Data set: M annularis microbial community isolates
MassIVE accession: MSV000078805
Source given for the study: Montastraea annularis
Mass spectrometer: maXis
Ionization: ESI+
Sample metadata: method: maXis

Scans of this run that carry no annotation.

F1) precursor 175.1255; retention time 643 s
140.997 23 | 144.087 42 | 145.089 35 | 146.092 39 | 148.116 22 | 159.091 33 | 160.116 24 | 163.138 29 | 173.108 32 | 175.123 100

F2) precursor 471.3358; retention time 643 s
157.824 26 | 172.119 100 | 226.953 26 | 300.893 28 | 304.863 24 | 344.216 26 | 407.842 27 | 424.789 37 | 469.313 29 | 471.332 38

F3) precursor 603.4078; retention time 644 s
319.050 38 | 398.838 40 | 422.887 41 | 436.347 43 | 534.829 39 | 546.134 42 | 600.319 46 | 600.879 39 | 601.377 52 | 603.410 100

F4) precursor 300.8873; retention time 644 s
184.893 49 | 186.066 55 | 212.240 100 | 212.259 59 | 252.877 48 | 256.909 36 | 298.317 49 | 299.080 36 | 299.142 38 | 299.183 38

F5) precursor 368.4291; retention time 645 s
106.949 24 | 184.887 19 | 190.907 16 | 196.005 17 | 233.921 19 | 238.865 12 | 240.917 16 | 268.276 22 | 321.114 17 | 368.425 100

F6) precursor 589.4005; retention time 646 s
123.045 60 | 132.992 54 | 179.009 57 | 252.879 70 | 389.264 82 | 458.874 61 | 522.945 58 | 553.385 48 | 564.926 59 | 589.397 100

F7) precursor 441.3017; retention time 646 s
226.952 65 | 237.925 42 | 240.917 43 | 291.221 44 | 294.946 47 | 320.864 50 | 338.880 44 | 362.943 42 | 393.891 49 | 441.302 100

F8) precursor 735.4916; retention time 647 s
218.928 56 | 358.149 55 | 371.857 57 | 390.850 59 | 490.894 52 | 596.877 100 | 670.758 52 | 717.391 55 | 733.536 78 | 735.490 75

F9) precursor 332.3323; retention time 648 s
197.971 20 | 240.266 25 | 241.276 15 | 265.954 25 | 278.119 14 | 291.229 18 | 299.277 16 | 315.084 17 | 330.340 23 | 332.335 100

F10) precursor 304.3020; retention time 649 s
105.057 15 | 132.005 14 | 158.091 11 | 172.892 12 | 200.939 11 | 212.245 11 | 212.265 14 | 279.966 10 | 302.229 13 | 304.299 100

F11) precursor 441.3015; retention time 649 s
205.955 27 | 222.901 19 | 226.965 25 | 240.911 23 | 240.933 21 | 243.952 21 | 244.014 22 | 315.158 23 | 398.866 21 | 441.300 100

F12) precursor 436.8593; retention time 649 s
149.025 61 | 252.877 48 | 331.197 57 | 369.868 40 | 371.163 100 | 371.883 40 | 372.162 40 | 375.216 43 | 393.944 39 | 435.193 39
